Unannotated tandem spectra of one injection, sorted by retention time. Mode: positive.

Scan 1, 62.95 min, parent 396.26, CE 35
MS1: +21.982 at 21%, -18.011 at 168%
strong (>30%): 378.2332
medium (5-30%): 126.9590 240.0226 241.1698 322.1589 332.1848 336.4155 350.1558 354.1148 365.1818 379.3720
weak (<5%): 264.1039 272.2811 294.2660 319.0643 320.1301 355.2734 388.0251

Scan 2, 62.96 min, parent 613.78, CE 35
strong (>30%): 380.1904 426.1667 437.1795 504.9814 532.2776 577.2887 595.3143 596.4428
medium (5-30%): 324.9188 424.2471 450.0416 454.3698 480.1165 527.9338 539.5142 559.0823 578.9571 598.7663

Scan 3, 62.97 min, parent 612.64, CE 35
strong (>30%): 431.8328 478.7040 568.4014 577.7691 593.6572 595.3410 603.0233

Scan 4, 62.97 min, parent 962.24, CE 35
strong (>30%): 582.4711 745.1299 789.9238 873.9141

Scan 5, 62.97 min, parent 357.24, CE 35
strong (>30%): 339.2215
medium (5-30%): 321.2628
weak (<5%): 163.1426 195.0293 213.0871 263.0342 267.2924 269.3018 297.0688 310.0606 316.0771 326.0400 328.1323 340.1919 348.2910

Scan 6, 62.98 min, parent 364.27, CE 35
strong (>30%): 305.1409 315.1136 346.1264 347.2966
medium (5-30%): 141.1015 146.9465 152.1082 165.1564 195.1420 242.8538 261.3282 275.1376 300.8503 306.2888 319.2867 328.2433 333.2184 349.3345

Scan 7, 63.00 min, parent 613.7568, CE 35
strong (>30%): 312.9323 323.0137 415.4808 423.0338 522.2850 551.1917 562.0773 568.0599 572.4551 595.2225
medium (5-30%): 379.3658 451.7567 475.2336 482.3383 504.6054 525.1539 550.1052 567.3604

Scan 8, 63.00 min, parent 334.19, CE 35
strong (>30%): 108.9840 148.9728 242.8871 259.9594 285.1868 288.7525 303.2160 316.1129 317.0237
medium (5-30%): 141.0834 155.0960 168.9328 182.8478 226.0895 244.2086 287.7993 298.3721 325.0364

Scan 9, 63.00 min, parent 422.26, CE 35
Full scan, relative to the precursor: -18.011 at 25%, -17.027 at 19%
strong (>30%): 249.1708 337.4098 359.2391 386.9591 404.2537 405.2859 412.2693
medium (5-30%): 226.9609 235.2979 265.1905 275.2778 279.0240 297.1843 302.2042 315.3512 355.1232 369.1427 391.2205

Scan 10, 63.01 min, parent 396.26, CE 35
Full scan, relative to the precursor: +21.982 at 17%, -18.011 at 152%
strong (>30%): 335.9434 360.1562 378.1933
medium (5-30%): 119.0685 122.9187 142.1339 160.9223 165.1235 193.2135 233.0390 273.3391 327.3054 337.2473 354.1040 355.3371

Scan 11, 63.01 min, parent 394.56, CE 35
strong (>30%): 250.3009 335.1269 376.3215 377.3122
medium (5-30%): 132.9384 147.0800 150.0382 187.1105 295.3687 327.3206 348.2796 351.3722 367.4103

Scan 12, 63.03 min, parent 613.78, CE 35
strong (>30%): 298.9480 325.0546 515.5674 525.3563 595.2264 596.5534
medium (5-30%): 587.0408

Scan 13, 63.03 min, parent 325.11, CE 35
strong (>30%): 268.1237 269.2495
medium (5-30%): 307.1203
weak (<5%): 212.1680 213.2677 241.1811 258.8370 265.1248 271.0226 289.2003 304.2488

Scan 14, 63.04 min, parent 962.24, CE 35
strong (>30%): 932.2546
medium (5-30%): 926.6302

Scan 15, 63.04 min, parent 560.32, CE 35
strong (>30%): 243.0443 286.2619 325.3085 390.2993 406.7896 433.9496 438.1423 462.0846 474.3698 480.0777 511.0825 517.2612 517.9740 524.1423 527.4174 538.4409 542.3466 543.2794

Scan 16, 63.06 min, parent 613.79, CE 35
strong (>30%): 502.2081 596.3402
medium (5-30%): 425.4437 434.4525 531.6754 550.7526 577.4174 595.4599

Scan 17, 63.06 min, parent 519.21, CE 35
strong (>30%): 281.2916 365.3911 393.1919 452.2817 478.1721 486.9570 501.1181
medium (5-30%): 293.0098 309.0316 369.4125 397.3304 482.0507

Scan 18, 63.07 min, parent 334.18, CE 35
strong (>30%): 111.1525 114.9224 148.9237 170.7930 193.0972 210.8807 229.0063 271.2397 274.0472 285.0572 316.0867 316.9647
medium (5-30%): 182.9012 237.1497 257.1805 258.8419 260.0830 289.1389

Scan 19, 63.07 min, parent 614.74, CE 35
strong (>30%): 247.0917 354.9357 404.2295 426.3337 434.0723 449.7344 483.3103 486.4425 518.0728 519.0621 537.1462 554.2708 578.3408 596.0110
medium (5-30%): 322.8914 443.7201 579.6057 598.4504

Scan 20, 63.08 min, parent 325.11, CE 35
strong (>30%): 268.1531
medium (5-30%): 269.1761 307.1299
weak (<5%): 212.1377 288.8783

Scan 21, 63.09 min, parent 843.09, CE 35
strong (>30%): 501.2133 825.3260 826.0976 834.8044
medium (5-30%): 818.4816

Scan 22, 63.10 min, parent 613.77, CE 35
strong (>30%): 339.1724 366.3513 499.2936 513.6057 569.1501 595.3525
medium (5-30%): 324.0126 592.2476

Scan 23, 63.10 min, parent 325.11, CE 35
strong (>30%): 268.1586
medium (5-30%): 269.2203 307.2252
weak (<5%): 212.1599 270.9077

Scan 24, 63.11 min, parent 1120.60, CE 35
strong (>30%): 713.5382 848.4012

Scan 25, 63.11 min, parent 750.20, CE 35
strong (>30%): 274.0985 554.1417 712.0331 730.1571 735.4318
medium (5-30%): 302.8901 427.1249 597.9916 697.9767

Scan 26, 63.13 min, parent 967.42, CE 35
strong (>30%): 603.2617 774.6728 913.4058 918.4277 931.0467
medium (5-30%): 919.1945

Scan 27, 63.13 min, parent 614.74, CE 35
strong (>30%): 443.1139 485.0331 578.1660 579.2806

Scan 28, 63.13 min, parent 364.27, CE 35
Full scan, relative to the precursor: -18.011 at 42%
strong (>30%): 305.0835 346.3665 347.1563
medium (5-30%): 137.1317 203.0451 209.2238 217.2566 219.1534 241.2090 247.2791 249.9625 263.2023 296.9554 311.3652 314.7170 315.3713 333.0039 341.3918

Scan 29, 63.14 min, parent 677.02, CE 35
strong (>30%): 465.2263 473.4125 479.1567 556.7377 561.4027 606.2514 659.1205

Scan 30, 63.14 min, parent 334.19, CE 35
strong (>30%): 110.9158 112.8588 170.9722 185.0633 204.0055 211.2653 256.9851 274.1635 285.1082 303.0607 317.0181
medium (5-30%): 176.9491 179.2023 266.8823 270.9202 292.3662 298.9340 316.0043

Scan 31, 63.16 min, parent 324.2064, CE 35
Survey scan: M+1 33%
strong (>30%): 268.1526
weak (<5%): 212.0577 306.1235

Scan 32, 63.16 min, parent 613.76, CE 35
strong (>30%): 443.1917 567.5171 595.2962
medium (5-30%): 414.0314 468.3972 477.1299 479.2121 487.3763 499.1469

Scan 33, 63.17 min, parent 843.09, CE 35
strong (>30%): 304.1431 806.3596 824.3118

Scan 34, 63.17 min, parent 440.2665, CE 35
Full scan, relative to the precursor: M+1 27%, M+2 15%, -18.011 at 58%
strong (>30%): 183.0287 183.8700 278.2067 328.2974 376.1519 394.9566 422.1681 423.2779
medium (5-30%): 273.0317 390.8283

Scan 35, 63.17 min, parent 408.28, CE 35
strong (>30%): 372.4220 390.2433 391.4103
medium (5-30%): 153.0740 171.0579 237.1204 278.2701 287.3440 288.0012 312.7035 341.1360 348.4068 351.2566 357.4222 358.8918 361.7855 364.1150 366.4014

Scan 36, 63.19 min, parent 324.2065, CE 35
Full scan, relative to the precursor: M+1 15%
strong (>30%): 268.1234
weak (<5%): 212.0104 306.2071

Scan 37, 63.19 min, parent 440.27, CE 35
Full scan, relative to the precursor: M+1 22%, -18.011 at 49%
strong (>30%): 386.8518 395.3448 422.1217
medium (5-30%): 259.1290 261.0336 277.1142 302.6742 314.2852 316.8506 339.3755 380.3792 382.3963 404.8423 409.0389 421.4373 430.4221

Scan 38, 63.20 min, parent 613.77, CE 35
strong (>30%): 298.9268 319.3694 493.9050 577.0284 585.3688 595.4758
medium (5-30%): 311.0552 326.2310 336.8807 367.8196 378.9363 392.8216 464.3124 526.4666 552.7851 568.2122 572.3865 606.0500

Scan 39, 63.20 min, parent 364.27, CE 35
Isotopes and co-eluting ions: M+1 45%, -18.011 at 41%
strong (>30%): 127.0280 297.0729 333.1404 346.0721 347.1599
medium (5-30%): 149.1432 157.0222 161.0884 169.2054 184.8931 203.1013 269.8896 273.8025 288.2955 305.1370 315.1743 319.2302 328.8714

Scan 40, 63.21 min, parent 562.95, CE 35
strong (>30%): 197.8500 400.2684 415.4027 471.8939 488.9858 505.9094 513.4915 517.3222 544.3598 545.3925
medium (5-30%): 377.1572 512.7933 542.8652

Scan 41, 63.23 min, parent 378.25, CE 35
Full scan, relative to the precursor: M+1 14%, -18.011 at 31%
strong (>30%): 328.9210 342.7980 360.0338 361.0421
medium (5-30%): 127.1336 135.1122 151.0387 158.9630 168.9518 175.1947 178.9285 183.1142 195.0499 247.7633 288.2608 315.2334 333.2444 335.2278

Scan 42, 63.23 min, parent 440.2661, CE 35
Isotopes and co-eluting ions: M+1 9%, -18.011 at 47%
strong (>30%): 386.9435 404.2024 422.0798 423.2202
medium (5-30%): 211.2274 233.2527 262.2719 263.1843 287.3336 295.1995 303.1784 350.3238 366.9005 379.2180 380.9043 388.4241 402.1761 405.0191

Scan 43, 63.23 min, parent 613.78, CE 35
strong (>30%): 323.3970 379.2326 395.1070 401.4210 407.2579 433.2325 452.2397 570.4885
medium (5-30%): 184.9931 289.0231 385.1476 390.8629 439.1224 504.9028 577.1045 578.2287 589.9751 604.9299

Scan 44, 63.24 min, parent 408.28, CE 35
strong (>30%): 279.1962 282.0519 322.3725 323.3358 359.0516 390.3111 391.1847
medium (5-30%): 167.1491 206.1380 209.1780 211.1434 257.2625 297.3656 345.1650 372.3832 377.2393 391.8334 399.4923

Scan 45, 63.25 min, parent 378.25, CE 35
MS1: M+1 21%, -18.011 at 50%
strong (>30%): 342.3023 342.9835 360.2512 361.2588
medium (5-30%): 126.9503 159.0621 160.9253 165.0243 179.2281 193.0961 207.2052 219.1262 288.2120 289.0771 300.6725 311.3208 311.9682 347.0935

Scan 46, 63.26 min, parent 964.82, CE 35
strong (>30%): 555.4070 744.5086 846.8970 919.5114
medium (5-30%): 782.4473 921.5515

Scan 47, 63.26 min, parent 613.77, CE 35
strong (>30%): 391.4328 558.9984 576.2325 595.4662
medium (5-30%): 196.8560 287.0099 369.2523 465.2193 487.3250 510.7286 523.2867 540.3190 549.8052 553.6628 554.6284 555.3862 577.2043 587.0266

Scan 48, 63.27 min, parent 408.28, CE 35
strong (>30%): 268.3012 327.3690 333.9709 337.2677 373.2694 390.1395 391.4285
medium (5-30%): 196.9246 203.8754 265.2485 350.2945 351.3080 355.2750 389.4562

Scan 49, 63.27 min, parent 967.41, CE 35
strong (>30%): 292.7645 674.5201 928.4396 949.1140 949.8161
medium (5-30%): 429.3353

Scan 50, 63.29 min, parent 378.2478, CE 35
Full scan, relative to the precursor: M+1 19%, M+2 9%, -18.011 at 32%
strong (>30%): 137.0659 329.1554 343.0390 360.2111
medium (5-30%): 144.9611 161.1862 194.9647 216.8499 221.1464 225.1000 242.8133 247.2842 289.0822 315.0729 326.9437 342.2094 361.0931 363.4017

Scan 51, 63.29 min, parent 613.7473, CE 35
strong (>30%): 595.1424

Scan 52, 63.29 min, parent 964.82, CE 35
strong (>30%): 846.8917 934.8684
medium (5-30%): 445.3411

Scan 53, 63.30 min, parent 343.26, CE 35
strong (>30%): 325.2353
weak (<5%): 123.0353 185.0658 243.2356 249.2000 307.2317 326.2613 334.2183

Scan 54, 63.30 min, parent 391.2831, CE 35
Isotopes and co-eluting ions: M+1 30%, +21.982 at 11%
strong (>30%): 148.9483 166.9533 280.0055 343.1898 374.1709 375.1090
medium (5-30%): 127.1511 150.0255 164.9829 185.1458 260.9203 261.8714 279.0421 281.1949 334.0386 354.0034 357.0488 361.0776

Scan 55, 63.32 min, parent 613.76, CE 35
strong (>30%): 385.3112 595.3451
medium (5-30%): 283.1726 295.3173 355.1038 388.1967 413.3535 413.9940 422.1923 427.3244 479.0762 552.8967 559.1573 566.1270 566.8541 576.3195 596.4149 597.3712

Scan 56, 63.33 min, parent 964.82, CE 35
strong (>30%): 633.0701 935.4745
medium (5-30%): 576.7424 724.8546 796.4942 901.4266 910.9182

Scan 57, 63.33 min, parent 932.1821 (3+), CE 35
strong (>30%): 1970.1071 1977.9855
medium (5-30%): 1875.2430 1902.0028 1902.8998 1925.8411 1949.7703 1950.5287 1954.6833 1963.7484 1968.1980 1975.6095 1979.6316 1987.0300 1998.9545
weak (<5%): 892.7252 1939.6663 1943.1964

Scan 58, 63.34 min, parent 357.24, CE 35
strong (>30%): 339.3103
medium (5-30%): 321.3218
weak (<5%): 118.9758 227.2037 261.1197 297.3583 308.1854 311.0433 316.1058 348.7136

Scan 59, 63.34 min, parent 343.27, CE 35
strong (>30%): 325.2803
medium (5-30%): 307.3016
weak (<5%): 229.2569 269.1353 297.1216 308.2391

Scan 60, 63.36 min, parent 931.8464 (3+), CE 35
strong (>30%): 1854.0206 1887.6693 1918.6052 1945.1106 1953.4877 1958.0466 1965.0839 1966.0510 1983.6746 1998.8729
medium (5-30%): 893.0275 1907.3719 1915.5221 1968.7509 1975.0885 1979.1566 1984.7433 1988.4563

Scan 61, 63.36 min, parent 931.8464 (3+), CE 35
strong (>30%): 1891.3254 1895.6969 1915.3722 1957.2345 1959.9713 1972.3365 1982.8390
medium (5-30%): 1861.6896 1921.6208 1943.9191 1963.4628 1966.0409 1969.0309 1975.8048 1979.8256 1984.1042 1994.8400 1998.9567

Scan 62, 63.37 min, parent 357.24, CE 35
strong (>30%): 339.3214
medium (5-30%): 321.3094
weak (<5%): 196.9386 199.0987 223.1071 240.2611 243.1092 255.2072 259.2352 269.0576 283.1522 287.1089 310.0974 315.1533 316.0812

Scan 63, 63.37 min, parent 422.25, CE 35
strong (>30%): 355.3591 373.0694 387.0236 391.2667 404.1346
medium (5-30%): 170.9640 193.8616 265.0068 271.0184 275.2033 279.3110 299.9459 320.6659 337.3813 344.8383 369.0035 383.2683 405.1793

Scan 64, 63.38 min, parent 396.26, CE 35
strong (>30%): 319.3937 378.0962 379.3201
medium (5-30%): 131.1158 171.1500 210.9525 294.2352 298.9892 336.1353 351.3565 366.3535

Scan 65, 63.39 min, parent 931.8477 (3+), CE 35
strong (>30%): 1937.5804 1947.5637 1950.7932 1970.9342 1974.8093 1991.5953 1994.6478
medium (5-30%): 892.6717 1677.5629 1906.8888 1909.8331 1916.6350 1976.4978 1982.0219 1986.7509 1988.9281 1989.7916 1992.9047

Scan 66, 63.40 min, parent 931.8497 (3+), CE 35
strong (>30%): 1947.3456 1959.7650 1973.6691 1976.0853 1988.0613
medium (5-30%): 893.1003 1840.1525 1881.8274 1913.0555 1954.5927 1958.0717 1968.5372 1981.1012 1981.7517 1982.4906 1992.0372 1993.0372 1994.7736

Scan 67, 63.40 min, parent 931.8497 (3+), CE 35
strong (>30%): 1923.5602 1934.1407 1948.6305 1962.2640 1963.8192 1964.9767 1971.6996 1985.8835 1987.0828 1990.2135 1994.7662
medium (5-30%): 1913.5919 1930.8275 1950.4718 1960.0358 1967.5895 1977.8107 1997.7189

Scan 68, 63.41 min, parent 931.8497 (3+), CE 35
strong (>30%): 1954.6990 1977.0861
medium (5-30%): 893.2742 1951.0922 1970.5077 1978.9916
weak (<5%): 1282.9464 1843.6720 1887.0680 1929.7122 1957.0419 1965.4037 1972.0247 1974.3103 1982.7687 1993.9622 1994.7717 1997.9054

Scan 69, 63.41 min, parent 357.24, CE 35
strong (>30%): 339.2306
weak (<5%): 120.8497 209.0302 263.3156 311.2890 313.1552 315.9518 322.3868 331.0597 347.3967

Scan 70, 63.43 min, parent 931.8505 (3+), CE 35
strong (>30%): 1917.0916 1932.2106 1940.3510 1958.3308 1968.8483 1977.7272
medium (5-30%): 893.1575 1859.0256 1866.0193 1964.0255 1972.9598 1990.7678 1991.7479 1994.7499 1995.8668 1997.3712 1998.5013 1999.8568

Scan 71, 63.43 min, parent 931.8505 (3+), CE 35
strong (>30%): 1901.2050 1940.1569 1968.2766 1986.4299 1996.8323
medium (5-30%): 1817.1029 1945.8312 1949.7758 1953.8738 1966.2239 1972.1169 1973.3138 1981.2166 1985.7751 1989.1232 1991.6722 1994.4470 1999.9744

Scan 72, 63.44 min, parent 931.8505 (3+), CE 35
strong (>30%): 893.3953 1962.3033 1988.6283 1989.9098
medium (5-30%): 576.7202 855.6705 913.3757 1177.9226 1282.4374 1283.2352 1333.7245 1961.5388 1971.3538 1977.7369 1979.6200 1995.1310 1996.1432 1997.7267

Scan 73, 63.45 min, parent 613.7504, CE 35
strong (>30%): 533.3746 567.9210
medium (5-30%): 356.2955

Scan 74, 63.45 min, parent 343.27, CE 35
strong (>30%): 325.2520
medium (5-30%): 307.2091
weak (<5%): 131.0087 134.9886 139.1388 155.0950 183.1559 269.3221 270.8407 284.9387 297.0045 301.7590 308.2946 314.8430 326.0032

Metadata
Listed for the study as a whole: food metagenome, blank sample
Acquired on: LTQ-FT (Thermo Fisher Scientific)
Sample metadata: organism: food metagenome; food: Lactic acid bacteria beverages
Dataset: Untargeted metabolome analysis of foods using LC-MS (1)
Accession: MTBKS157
